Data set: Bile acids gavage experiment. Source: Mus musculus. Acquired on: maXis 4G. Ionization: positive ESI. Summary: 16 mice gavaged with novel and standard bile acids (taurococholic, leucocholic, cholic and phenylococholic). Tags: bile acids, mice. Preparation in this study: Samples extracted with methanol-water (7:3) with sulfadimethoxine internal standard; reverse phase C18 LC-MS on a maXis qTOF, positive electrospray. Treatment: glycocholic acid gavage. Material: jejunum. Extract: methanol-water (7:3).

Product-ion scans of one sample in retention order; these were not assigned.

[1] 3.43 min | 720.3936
720.385 = 100; 718.370 = 81; 360.141 = 39; 244.128 = 38; 396.222 = 36; 717.400 = 34; 242.148 = 28; 201.120 = 22; 217.117 = 22; 226.117 = 21; 229.120 = 21; 361.146 = 21; 472.271 = 20; 101.069 = 20; 136.073 = 19; 187.114 = 19; 718.305 = 19; 186.085 = 19; 173.130 = 18; 243.143 = 18; 459.213 = 18; 465.235 = 17; 389.147 = 17; 629.820 = 16; 456.247 = 16; 245.127 = 16; 297.155 = 15; 341.170 = 15

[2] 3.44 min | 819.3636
817.457 = 100; 816.472 = 93; 259.092 = 53; 514.223 = 44; 816.415 = 40; 688.332 = 28; 744.380 = 27; 726.374 = 25; 203.097 = 24; 532.225 = 24; 342.125 = 22; 627.302 = 22; 229.157 = 21; 488.219 = 21; 504.216 = 19; 231.095 = 19; 147.073 = 19; 562.314 = 18; 204.090 = 18; 344.160 = 16; 247.136 = 16; 745.399 = 16; 470.216 = 16; 645.321 = 16; 360.136 = 15; 815.466 = 15; 700.327 = 14; 481.240 = 14

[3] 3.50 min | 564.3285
229.116 = 100; 129.102 = 90; 201.122 = 78; 272.158 = 73; 120.083 = 59; 226.120 = 46; 229.154 = 41; 110.072 = 40; 159.090 = 37; 213.086 = 36; 86.097 = 35; 249.125 = 34; 318.128 = 34; 409.209 = 34; 215.136 = 33; 173.130 = 33; 244.130 = 32; 520.272 = 31; 334.135 = 30; 136.076 = 29; 263.142 = 28; 211.146 = 28; 104.054 = 27; 564.334 = 27; 300.124 = 27; 102.057 = 25; 231.099 = 25; 431.216 = 25

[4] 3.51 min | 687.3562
229.154 = 100; 326.203 = 35; 229.118 = 34; 201.124 = 26; 215.138 = 24; 358.160 = 22; 187.109 = 15; 230.155 = 14; 459.208 = 14; 343.195 = 14; 330.201 = 13; 242.147 = 12; 197.130 = 12; 183.150 = 12; 185.090 = 12; 244.128 = 11; 357.179 = 11; 136.075 = 10; 243.131 = 10; 183.111 = 10; 231.095 = 10; 460.215 = 9; 203.103 = 9; 211.144 = 9; 120.082 = 9; 181.096 = 9; 129.100 = 8; 330.164 = 8

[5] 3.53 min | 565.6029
129.102 = 100; 201.122 = 83; 229.116 = 65; 520.274 = 48; 215.139 = 43; 217.081 = 38; 244.130 = 35; 409.208 = 34; 226.119 = 33; 277.118 = 31; 258.143 = 28; 229.156 = 27; 226.151 = 26; 211.146 = 26; 213.085 = 25; 245.078 = 25; 130.087 = 24; 537.301 = 24; 102.055 = 24; 183.151 = 23; 240.134 = 21; 565.598 = 21; 403.199 = 21; 84.082 = 21; 344.129 = 20; 136.078 = 20; 272.161 = 20; 159.079 = 20

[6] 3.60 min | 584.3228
479.255 = 100; 183.148 = 90; 211.143 = 67; 479.756 = 57; 480.258 = 23; 308.193 = 19; 357.207 = 16; 229.153 = 14; 481.253 = 12; 129.100 = 10; 584.323 = 9; 481.755 = 9; 229.119 = 8; 424.217 = 8; 184.154 = 7; 261.153 = 7; 425.222 = 6; 147.112 = 6; 212.148 = 6; 230.112 = 6; 195.112 = 5; 187.106 = 5; 430.729 = 5; 244.127 = 5; 155.080 = 5; 204.133 = 5; 227.174 = 5; 86.098 = 5

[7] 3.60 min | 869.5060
598.354 = 100; 580.344 = 71; 869.510 = 62; 272.160 = 55; 570.362 = 31; 485.269 = 27; 628.332 = 26; 599.362 = 26; 581.350 = 25; 683.372 = 24; 481.278 = 24; 467.261 = 23; 398.163 = 22; 371.223 = 18; 344.155 = 12; 571.356 = 12; 228.132 = 12; 368.185 = 12; 570.283 = 12; 684.371 = 10; 666.343 = 10; 229.153 = 10; 341.217 = 9; 287.134 = 8; 554.271 = 8; 629.335 = 8; 457.273 = 8; 285.151 = 8

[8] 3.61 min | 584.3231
183.148 = 100; 479.255 = 91; 211.144 = 87; 479.757 = 45; 229.152 = 31; 357.213 = 22; 480.263 = 17; 201.119 = 15; 129.100 = 15; 481.255 = 13; 308.196 = 13; 184.152 = 12; 261.155 = 12; 424.211 = 11; 286.176 = 11; 147.111 = 11; 245.117 = 10; 229.117 = 10; 173.130 = 9; 204.133 = 9; 228.136 = 9; 136.075 = 9; 230.111 = 8; 197.125 = 8; 86.098 = 8; 212.143 = 8; 358.209 = 8; 203.103 = 8

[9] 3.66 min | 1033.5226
435.189 = 100; 599.338 = 80; 1033.526 = 46; 506.225 = 34; 600.341 = 28; 581.326 = 20; 528.300 = 20; 436.193 = 19; 486.254 = 18; 415.217 = 10; 507.229 = 8; 529.304 = 8; 582.332 = 7; 397.208 = 7; 571.340 = 6; 601.339 = 6; 487.259 = 6; 468.238 = 6; 510.289 = 5; 437.188 = 4; 500.309 = 4; 619.313 = 4; 554.316 = 4; 508.231 = 4; 884.468 = 3; 251.106 = 3; 791.397 = 3; 690.342 = 3

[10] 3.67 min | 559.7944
136.074 = 100; 215.138 = 75; 229.153 = 68; 201.126 = 62; 329.146 = 58; 217.136 = 55; 131.082 = 52; 229.114 = 44; 120.081 = 38; 159.077 = 36; 129.101 = 29; 445.275 = 28; 213.087 = 28; 375.151 = 27; 245.129 = 27; 258.146 = 25; 211.144 = 24; 213.158 = 23; 330.155 = 23; 86.098 = 23; 185.159 = 21; 187.106 = 21; 312.154 = 21; 315.163 = 20; 357.144 = 20; 147.114 = 19; 143.120 = 19; 215.102 = 19

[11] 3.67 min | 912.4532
628.340 = 100; 909.515 = 93; 586.313 = 85; 910.492 = 55; 361.184 = 50; 793.445 = 43; 386.197 = 39; 229.118 = 38; 909.403 = 37; 791.430 = 36; 908.461 = 34; 557.293 = 33; 472.263 = 33; 910.425 = 32; 203.104 = 31; 244.133 = 31; 287.130 = 30; 368.180 = 29; 704.378 = 29; 290.148 = 28; 599.332 = 28; 617.339 = 28; 801.413 = 26; 647.305 = 26; 700.376 = 26; 791.388 = 26; 537.291 = 25; 164.035 = 25

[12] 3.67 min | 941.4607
741.345 = 100; 742.350 = 50; 374.207 = 43; 941.463 = 39; 211.142 = 37; 531.203 = 26; 411.256 = 26; 298.174 = 25; 503.247 = 21; 183.150 = 20; 743.364 = 20; 560.268 = 20; 471.260 = 18; 574.318 = 14; 703.372 = 13; 293.110 = 13; 504.249 = 11; 556.313 = 10; 318.179 = 10; 557.311 = 9; 383.264 = 9; 298.140 = 9; 685.344 = 8; 201.122 = 8; 375.203 = 8; 244.124 = 8; 228.171 = 7; 532.190 = 7

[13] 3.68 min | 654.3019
143.118 = 100; 270.180 = 75; 171.113 = 64; 201.124 = 38; 215.135 = 35; 229.154 = 28; 371.226 = 28; 637.257 = 19; 407.194 = 16; 651.342 = 15; 173.127 = 14; 272.160 = 13; 357.247 = 13; 225.157 = 12; 385.241 = 12; 230.157 = 12; 203.104 = 12; 172.115 = 11; 276.148 = 11; 187.145 = 11; 187.105 = 11; 159.090 = 11; 243.132 = 11; 295.112 = 11; 300.168 = 10; 216.100 = 10; 242.150 = 10; 297.157 = 10

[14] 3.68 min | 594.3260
217.137 = 100; 359.174 = 46; 214.118 = 42; 245.129 = 39; 229.155 = 36; 186.124 = 31; 169.134 = 28; 246.091 = 23; 263.138 = 23; 215.135 = 20; 458.237 = 19; 86.099 = 19; 187.108 = 18; 197.129 = 17; 345.154 = 17; 201.124 = 17; 185.166 = 15; 300.153 = 15; 171.111 = 14; 427.228 = 14; 129.104 = 14; 286.147 = 14; 230.113 = 13; 591.323 = 13; 592.317 = 13; 228.136 = 12; 573.309 = 12; 246.134 = 12

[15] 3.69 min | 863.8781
698.372 = 100; 486.218 = 95; 599.304 = 91; 863.881 = 89; 415.182 = 87; 344.145 = 60; 369.125 = 35; 861.451 = 33; 600.303 = 33; 487.224 = 30; 316.148 = 24; 229.117 = 21; 204.081 = 20; 316.178 = 20; 215.135 = 20; 699.367 = 19; 147.113 = 18; 173.091 = 18; 671.401 = 16; 860.412 = 16; 514.254 = 15; 370.164 = 15; 542.288 = 14; 571.302 = 14; 376.228 = 14; 229.166 = 14; 815.294 = 13; 230.117 = 13

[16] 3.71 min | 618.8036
618.805 = 100; 244.128 = 81; 120.082 = 37; 357.211 = 20; 175.118 = 18; 263.101 = 16; 245.131 = 15; 431.232 = 13; 389.214 = 13; 229.117 = 12; 562.280 = 11; 201.122 = 11; 261.158 = 11; 376.151 = 11; 517.309 = 10; 261.123 = 10; 290.145 = 10; 147.075 = 7; 262.121 = 7; 86.097 = 5; 159.095 = 5; 488.750 = 5; 609.802 = 5; 518.313 = 5; 503.270 = 5; 227.176 = 5; 433.175 = 5; 215.138 = 5

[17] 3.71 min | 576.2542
357.214 = 100; 185.127 = 56; 486.217 = 49; 86.098 = 45; 344.148 = 44; 203.065 = 39; 201.123 = 37; 403.197 = 35; 229.154 = 32; 229.115 = 31; 256.163 = 30; 231.056 = 30; 358.215 = 29; 203.140 = 27; 155.083 = 27; 415.179 = 26; 215.139 = 25; 132.101 = 24; 213.158 = 23; 230.073 = 22; 557.195 = 21; 189.125 = 21; 316.151 = 20; 369.128 = 20; 185.056 = 20; 404.212 = 20; 211.141 = 20; 136.073 = 20

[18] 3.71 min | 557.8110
217.136 = 100; 486.292 = 38; 245.130 = 31; 172.115 = 15; 218.138 = 14; 487.293 = 13; 215.138 = 13; 272.123 = 11; 228.134 = 11; 260.195 = 8; 104.054 = 8; 316.168 = 8; 201.124 = 7; 227.102 = 7; 201.087 = 6; 229.152 = 5; 340.184 = 5; 219.131 = 5; 246.137 = 5; 136.077 = 4; 129.104 = 4; 147.114 = 4; 86.097 = 4; 173.093 = 3; 341.210 = 3; 157.133 = 3; 120.082 = 3; 488.294 = 3

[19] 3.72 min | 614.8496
244.128 = 100; 229.118 = 88; 201.123 = 70; 120.080 = 24; 357.210 = 19; 502.269 = 19; 259.129 = 18; 183.150 = 14; 129.104 = 13; 215.138 = 13; 486.256 = 13; 387.187 = 12; 230.117 = 12; 330.166 = 12; 217.152 = 12; 242.186 = 11; 251.100 = 10; 503.274 = 10; 147.076 = 10; 329.217 = 10; 261.163 = 10; 389.216 = 10; 159.089 = 10; 261.126 = 10; 245.131 = 9; 229.155 = 9; 211.141 = 9; 258.144 = 9

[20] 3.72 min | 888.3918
888.391 = 100; 401.199 = 28; 435.164 = 16; 611.336 = 16; 288.101 = 15; 886.494 = 10; 129.102 = 9; 454.225 = 9; 367.195 = 8; 407.168 = 8; 658.342 = 8; 186.126 = 8; 310.174 = 8; 211.143 = 8; 376.146 = 7; 402.193 = 7; 229.148 = 7; 626.317 = 6; 187.110 = 6; 257.122 = 6; 885.472 = 6; 659.344 = 5; 84.084 = 5; 302.123 = 5; 263.134 = 5; 312.149 = 5; 522.195 = 5; 376.212 = 5

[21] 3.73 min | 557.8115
217.135 = 100; 245.131 = 42; 486.290 = 42; 215.138 = 17; 218.138 = 16; 172.114 = 15; 228.133 = 12; 272.123 = 11; 487.294 = 9; 260.196 = 9; 247.112 = 8; 227.100 = 8; 340.184 = 8; 219.135 = 8; 385.205 = 8; 316.168 = 7; 104.053 = 6; 201.086 = 5; 246.131 = 5; 185.127 = 4; 211.142 = 4; 129.102 = 4; 86.097 = 3; 136.074 = 3; 201.122 = 3; 173.122 = 3; 120.080 = 3; 229.152 = 3

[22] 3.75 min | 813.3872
813.395 = 100; 522.271 = 73; 598.355 = 48; 353.183 = 42; 502.192 = 35; 214.153 = 35; 242.151 = 35; 580.347 = 33; 599.360 = 25; 523.271 = 21; 370.204 = 17; 651.311 = 17; 147.111 = 16; 373.151 = 15; 697.306 = 15; 810.398 = 14; 805.385 = 13; 243.153 = 13; 570.361 = 12; 187.106 = 11; 652.339 = 11; 811.460 = 11; 811.394 = 11; 371.208 = 11; 457.237 = 11; 278.156 = 11; 316.120 = 11; 354.178 = 11

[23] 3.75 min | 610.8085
229.152 = 100; 159.090 = 100; 285.154 = 78; 384.226 = 64; 316.126 = 43; 243.133 = 38; 502.191 = 32; 373.145 = 31; 201.126 = 29; 288.137 = 29; 187.069 = 27; 328.218 = 27; 215.135 = 26; 129.105 = 26; 197.126 = 24; 425.276 = 23; 136.074 = 21; 86.097 = 21; 299.100 = 21; 294.183 = 19; 130.062 = 18; 212.101 = 18; 385.244 = 18; 199.105 = 17; 216.099 = 17; 228.134 = 17; 279.129 = 16; 230.155 = 16

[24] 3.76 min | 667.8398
357.214 = 100; 403.196 = 91; 229.152 = 56; 226.119 = 52; 404.203 = 37; 358.210 = 34; 263.136 = 33; 665.354 = 27; 215.138 = 25; 213.157 = 24; 666.319 = 21; 155.078 = 21; 277.119 = 19; 242.147 = 18; 515.273 = 18; 260.151 = 17; 325.184 = 16; 442.264 = 16; 166.083 = 16; 201.123 = 16; 229.119 = 16; 413.212 = 16; 187.069 = 15; 197.129 = 15; 173.129 = 14; 286.156 = 14; 102.059 = 13; 120.084 = 13

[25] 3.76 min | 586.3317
187.107 = 100; 215.101 = 77; 314.171 = 41; 147.077 = 34; 229.155 = 33; 218.111 = 23; 129.103 = 19; 215.138 = 18; 345.221 = 18; 458.305 = 17; 229.121 = 16; 201.086 = 16; 187.071 = 15; 86.098 = 14; 216.104 = 14; 130.052 = 14; 286.139 = 14; 342.186 = 14; 199.141 = 13; 201.124 = 13; 171.147 = 13; 188.111 = 12; 245.108 = 12; 227.174 = 12; 246.182 = 12; 157.133 = 11; 227.103 = 11; 159.089 = 11

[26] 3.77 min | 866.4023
866.404 = 100; 333.193 = 23; 491.260 = 13; 534.221 = 12; 433.169 = 10; 516.201 = 8; 492.264 = 7; 159.090 = 5; 702.283 = 5; 506.220 = 4; 434.249 = 4; 120.082 = 4; 507.230 = 4; 848.396 = 4; 235.107 = 4; 315.175 = 4; 201.122 = 3; 517.209 = 3; 215.141 = 3; 375.166 = 3; 298.153 = 3; 229.116 = 3; 376.147 = 3; 136.073 = 3; 434.171 = 3; 243.113 = 3; 753.371 = 3; 606.302 = 3

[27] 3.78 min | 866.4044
866.404 = 100; 333.187 = 12; 491.260 = 10; 229.155 = 6; 516.204 = 6; 534.226 = 6; 159.087 = 6; 263.142 = 5; 433.165 = 4; 434.246 = 4; 535.224 = 4; 492.266 = 4; 86.100 = 4; 204.086 = 4; 147.115 = 4; 366.121 = 4; 506.221 = 4; 434.184 = 3; 317.172 = 3; 316.159 = 3; 171.111 = 3; 376.153 = 3; 488.213 = 3; 331.126 = 3; 263.099 = 3; 320.128 = 3; 863.958 = 3; 110.071 = 3

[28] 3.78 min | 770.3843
661.330 = 100; 770.380 = 62; 661.828 = 57; 768.432 = 40; 219.110 = 35; 768.356 = 31; 534.255 = 29; 316.162 = 26; 613.316 = 22; 244.132 = 21; 662.338 = 21; 767.351 = 18; 542.283 = 18; 614.301 = 17; 201.123 = 16; 298.213 = 16; 475.187 = 16; 233.148 = 16; 191.119 = 16; 215.138 = 16; 272.156 = 15; 279.135 = 15; 187.108 = 14; 229.098 = 13; 543.283 = 13; 702.377 = 13; 362.117 = 13; 204.082 = 13

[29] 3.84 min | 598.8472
242.149 = 100; 157.133 = 62; 185.128 = 42; 327.237 = 39; 355.232 = 20; 243.150 = 14; 455.213 = 13; 143.119 = 13; 421.732 = 11; 342.127 = 11; 86.098 = 11; 328.239 = 9; 388.254 = 8; 158.136 = 7; 186.128 = 7; 229.154 = 6; 275.170 = 6; 568.294 = 5; 147.111 = 5; 300.153 = 5; 422.234 = 5; 371.191 = 5; 327.127 = 5; 540.301 = 5; 501.334 = 4; 356.235 = 4; 284.196 = 4; 345.137 = 4

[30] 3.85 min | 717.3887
272.159 = 100; 299.170 = 89; 215.139 = 55; 486.220 = 49; 344.142 = 45; 415.179 = 44; 101.072 = 28; 419.226 = 22; 197.129 = 22; 446.238 = 19; 171.113 = 19; 185.126 = 18; 300.169 = 16; 599.298 = 14; 487.220 = 14; 201.123 = 13; 86.098 = 12; 231.166 = 11; 229.117 = 10; 717.397 = 10; 175.118 = 10; 245.122 = 10; 458.225 = 9; 373.134 = 9; 169.134 = 9; 143.116 = 9; 129.101 = 8; 211.141 = 8

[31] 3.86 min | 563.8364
201.124 = 100; 229.118 = 79; 147.078 = 30; 302.150 = 27; 143.117 = 27; 86.098 = 25; 120.079 = 25; 171.113 = 24; 471.253 = 23; 286.139 = 22; 394.194 = 22; 169.136 = 20; 399.230 = 19; 185.125 = 17; 129.105 = 16; 263.137 = 16; 229.156 = 16; 358.160 = 16; 284.192 = 15; 159.089 = 14; 200.137 = 13; 330.205 = 13; 183.148 = 12; 242.147 = 11; 325.189 = 11; 157.131 = 11; 116.073 = 10; 213.087 = 10

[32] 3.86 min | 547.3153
263.137 = 100; 201.122 = 51; 129.102 = 34; 169.096 = 32; 187.109 = 31; 215.132 = 24; 298.140 = 23; 157.100 = 22; 244.165 = 19; 494.271 = 19; 159.096 = 18; 171.110 = 17; 264.139 = 17; 187.144 = 16; 173.127 = 16; 186.088 = 16; 246.121 = 15; 197.127 = 15; 136.075 = 14; 244.096 = 14; 229.117 = 14; 233.163 = 13; 478.256 = 12; 187.084 = 12; 244.133 = 12; 228.132 = 12; 279.137 = 12; 300.157 = 12

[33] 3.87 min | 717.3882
299.171 = 100; 272.162 = 95; 215.138 = 57; 197.127 = 38; 298.171 = 38; 486.214 = 35; 419.229 = 31; 472.273 = 31; 344.141 = 29; 245.128 = 26; 129.102 = 24; 244.129 = 22; 169.136 = 22; 143.118 = 21; 185.168 = 21; 300.172 = 20; 159.091 = 20; 280.163 = 20; 244.092 = 19; 415.185 = 19; 242.150 = 18; 183.147 = 16; 256.166 = 16; 185.088 = 16; 273.162 = 16; 397.246 = 16; 217.133 = 15; 216.098 = 14

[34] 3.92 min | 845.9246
244.128 = 100; 245.133 = 11; 229.153 = 9; 357.212 = 8; 808.000 = 7; 842.459 = 7; 286.134 = 5; 472.234 = 5; 86.098 = 5; 204.083 = 5; 470.272 = 4; 226.119 = 4; 413.209 = 4; 230.157 = 4; 263.137 = 4; 279.133 = 4; 173.131 = 4; 843.407 = 4; 159.075 = 4; 558.318 = 4; 191.098 = 4; 300.166 = 4; 405.168 = 3; 488.237 = 3; 541.294 = 3; 716.363 = 3; 203.105 = 3; 843.569 = 3

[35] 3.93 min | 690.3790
690.382 = 100; 244.163 = 74; 229.153 = 72; 342.204 = 48; 217.117 = 45; 688.384 = 43; 463.223 = 43; 229.118 = 38; 215.141 = 36; 444.208 = 34; 120.082 = 29; 350.136 = 26; 187.107 = 25; 457.233 = 25; 245.117 = 23; 244.128 = 22; 348.135 = 21; 477.228 = 21; 230.110 = 20; 364.153 = 20; 235.105 = 20; 263.139 = 19; 471.326 = 19; 279.133 = 18; 217.079 = 18; 247.109 = 18; 557.290 = 18; 201.123 = 18

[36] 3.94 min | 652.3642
213.158 = 100; 597.326 = 90; 482.262 = 74; 567.316 = 66; 500.269 = 66; 229.154 = 58; 387.190 = 54; 633.350 = 46; 314.208 = 45; 185.164 = 44; 369.180 = 43; 452.251 = 38; 598.327 = 37; 405.200 = 36; 652.364 = 35; 568.323 = 29; 536.292 = 28; 518.285 = 28; 374.242 = 26; 341.184 = 26; 501.275 = 23; 359.195 = 21; 377.204 = 21; 453.259 = 19; 495.765 = 19; 423.218 = 19; 339.168 = 19; 227.104 = 19

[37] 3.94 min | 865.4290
300.152 = 100; 562.248 = 54; 528.265 = 47; 865.432 = 43; 675.333 = 40; 746.372 = 38; 344.143 = 33; 413.237 = 31; 385.241 = 29; 633.283 = 27; 334.136 = 27; 447.222 = 27; 229.113 = 23; 201.120 = 22; 301.159 = 20; 747.363 = 19; 453.198 = 18; 191.104 = 18; 676.335 = 17; 263.101 = 16; 415.183 = 16; 219.110 = 15; 518.258 = 14; 405.179 = 14; 185.127 = 14; 338.169 = 13; 320.158 = 12; 235.107 = 12

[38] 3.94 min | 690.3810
690.381 = 100; 244.164 = 83; 604.295 = 46; 457.229 = 44; 217.117 = 41; 463.219 = 39; 576.302 = 38; 229.154 = 34; 229.120 = 30; 187.106 = 27; 491.211 = 24; 491.242 = 22; 350.130 = 21; 245.166 = 20; 235.105 = 20; 120.084 = 20; 657.383 = 18; 316.158 = 18; 352.150 = 17; 277.117 = 17; 376.179 = 17; 147.113 = 16; 104.052 = 15; 237.121 = 15; 201.124 = 15; 688.371 = 14; 465.235 = 14; 207.108 = 14

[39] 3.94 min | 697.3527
199.108 = 100; 181.097 = 57; 229.118 = 46; 493.270 = 44; 385.193 = 36; 201.122 = 36; 294.180 = 35; 187.148 = 32; 243.134 = 31; 342.203 = 27; 171.112 = 25; 498.274 = 25; 494.276 = 25; 104.054 = 25; 185.166 = 24; 244.165 = 23; 516.286 = 22; 302.148 = 21; 110.075 = 20; 458.241 = 20; 247.140 = 19; 403.192 = 18; 215.143 = 18; 177.106 = 18; 129.105 = 18; 120.079 = 17; 286.137 = 17; 186.123 = 16

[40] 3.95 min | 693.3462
244.166 = 100; 693.352 = 58; 457.227 = 50; 690.880 = 49; 690.385 = 44; 316.160 = 37; 493.267 = 36; 229.119 = 35; 237.126 = 35; 491.244 = 34; 691.377 = 32; 120.080 = 30; 491.213 = 27; 498.273 = 26; 244.126 = 26; 576.301 = 25; 217.115 = 25; 352.146 = 25; 263.102 = 23; 463.217 = 23; 129.102 = 22; 342.199 = 19; 465.241 = 18; 229.152 = 17; 516.287 = 15; 364.154 = 15; 477.237 = 15; 277.113 = 15

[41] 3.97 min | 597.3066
277.116 = 100; 243.130 = 79; 316.168 = 62; 187.110 = 58; 215.136 = 57; 120.081 = 57; 408.205 = 44; 400.267 = 42; 463.224 = 40; 173.129 = 39; 249.120 = 38; 86.098 = 35; 159.089 = 35; 242.150 = 34; 364.148 = 34; 129.101 = 33; 278.120 = 32; 143.118 = 32; 229.154 = 30; 201.125 = 30; 185.131 = 29; 187.081 = 28; 311.170 = 28; 171.112 = 27; 136.075 = 27; 211.143 = 26; 244.135 = 26; 464.219 = 26

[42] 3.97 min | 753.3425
279.132 = 100; 280.132 = 30; 526.318 = 27; 753.337 = 21; 229.151 = 19; 474.197 = 18; 298.175 = 16; 201.119 = 14; 466.256 = 13; 472.246 = 12; 204.084 = 12; 215.138 = 12; 217.118 = 11; 381.149 = 11; 229.121 = 11; 525.312 = 10; 750.335 = 10; 185.168 = 10; 187.105 = 10; 462.266 = 10; 394.152 = 9; 413.196 = 9; 185.139 = 9; 501.237 = 9; 392.186 = 9; 750.409 = 9; 214.112 = 8; 143.120 = 8

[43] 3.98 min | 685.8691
215.137 = 100; 310.209 = 51; 272.161 = 34; 229.153 = 31; 86.099 = 30; 685.874 = 27; 328.220 = 26; 343.197 = 25; 401.235 = 25; 187.141 = 24; 254.150 = 23; 197.128 = 19; 187.108 = 17; 235.103 = 17; 444.239 = 16; 282.177 = 16; 227.173 = 15; 300.191 = 15; 249.157 = 14; 199.180 = 14; 120.080 = 13; 216.142 = 13; 653.338 = 13; 463.287 = 12; 104.052 = 12; 311.213 = 11; 344.197 = 11; 302.156 = 11

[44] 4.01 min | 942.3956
942.397 = 100; 643.256 = 30; 572.218 = 26; 501.181 = 20; 756.339 = 19; 855.406 = 14; 644.255 = 12; 388.099 = 11; 473.189 = 9; 757.344 = 8; 930.311 = 7; 369.125 = 7; 856.411 = 6; 573.223 = 6; 931.316 = 4; 939.421 = 4; 502.186 = 4; 940.543 = 3; 474.193 = 3; 857.414 = 3; 815.293 = 3; 147.113 = 2; 933.889 = 2; 215.138 = 2; 940.479 = 2; 557.187 = 2; 934.377 = 2; 486.261 = 2

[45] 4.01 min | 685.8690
310.211 = 100; 215.138 = 70; 314.169 = 51; 187.143 = 47; 197.127 = 39; 86.098 = 39; 343.197 = 35; 556.294 = 34; 427.254 = 31; 374.229 = 29; 227.175 = 26; 216.140 = 25; 311.217 = 23; 243.138 = 22; 136.077 = 22; 199.180 = 22; 652.341 = 20; 229.152 = 20; 428.252 = 18; 235.105 = 16; 581.296 = 16; 685.872 = 16; 272.163 = 16; 201.093 = 16; 276.131 = 15; 201.126 = 15; 261.143 = 14; 328.219 = 13

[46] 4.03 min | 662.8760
302.150 = 100; 147.077 = 27; 260.161 = 24; 465.212 = 23; 471.256 = 22; 215.139 = 20; 199.141 = 19; 229.114 = 18; 201.122 = 18; 212.101 = 16; 263.137 = 15; 235.105 = 12; 661.356 = 12; 130.048 = 11; 325.184 = 11; 261.127 = 10; 303.141 = 10; 661.318 = 10; 660.300 = 10; 472.262 = 9; 296.195 = 9; 385.245 = 9; 187.108 = 9; 316.147 = 8; 116.069 = 8; 136.079 = 8; 217.133 = 8; 261.156 = 7

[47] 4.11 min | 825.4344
486.256 = 100; 487.258 = 17; 623.379 = 10; 599.338 = 10; 736.459 = 9; 596.355 = 7; 397.209 = 6; 600.335 = 5; 737.464 = 4; 284.122 = 4; 624.374 = 4; 340.260 = 4; 215.141 = 4; 204.090 = 3; 821.428 = 3; 823.461 = 3; 398.227 = 3; 597.356 = 3; 545.304 = 3; 488.258 = 3; 486.195 = 3; 263.148 = 3; 562.284 = 2; 229.151 = 2; 188.112 = 2

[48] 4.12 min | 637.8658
227.175 = 100; 263.137 = 61; 326.241 = 47; 199.177 = 26; 425.310 = 24; 244.164 = 22; 378.167 = 20; 228.178 = 19; 199.142 = 19; 373.153 = 16; 187.110 = 14; 213.161 = 11; 264.143 = 9; 211.145 = 8; 376.221 = 8; 185.132 = 7; 426.312 = 7; 230.125 = 7; 588.380 = 7; 397.315 = 7; 157.133 = 7; 229.151 = 6; 244.126 = 6; 116.072 = 6; 229.117 = 6; 177.052 = 6; 201.112 = 6; 281.227 = 6

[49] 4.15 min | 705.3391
187.070 = 100; 159.078 = 54; 187.107 = 40; 244.131 = 22; 480.276 = 20; 463.250 = 19; 104.053 = 17; 120.077 = 17; 217.083 = 16; 703.346 = 15; 331.158 = 14; 141.066 = 13; 703.381 = 13; 462.260 = 13; 574.276 = 13; 348.115 = 13; 199.143 = 12; 243.136 = 12; 373.227 = 11; 215.138 = 11; 247.070 = 11; 481.284 = 11; 346.133 = 10; 129.103 = 10; 189.070 = 10; 249.117 = 10; 230.163 = 9; 378.128 = 9

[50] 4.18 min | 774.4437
480.277 = 100; 462.265 = 34; 481.279 = 32; 516.297 = 26; 498.287 = 26; 482.276 = 11; 463.271 = 11; 517.302 = 10; 499.290 = 7; 546.287 = 5; 518.296 = 5; 337.251 = 4; 126.024 = 3; 355.258 = 3; 774.441 = 3; 483.278 = 3; 229.153 = 2; 514.276 = 2

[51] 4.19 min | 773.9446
480.275 = 100; 481.280 = 29; 462.265 = 27; 516.298 = 24; 498.288 = 17; 482.279 = 10; 517.297 = 9; 463.270 = 7; 499.290 = 5; 337.250 = 3; 355.259 = 3; 518.304 = 2
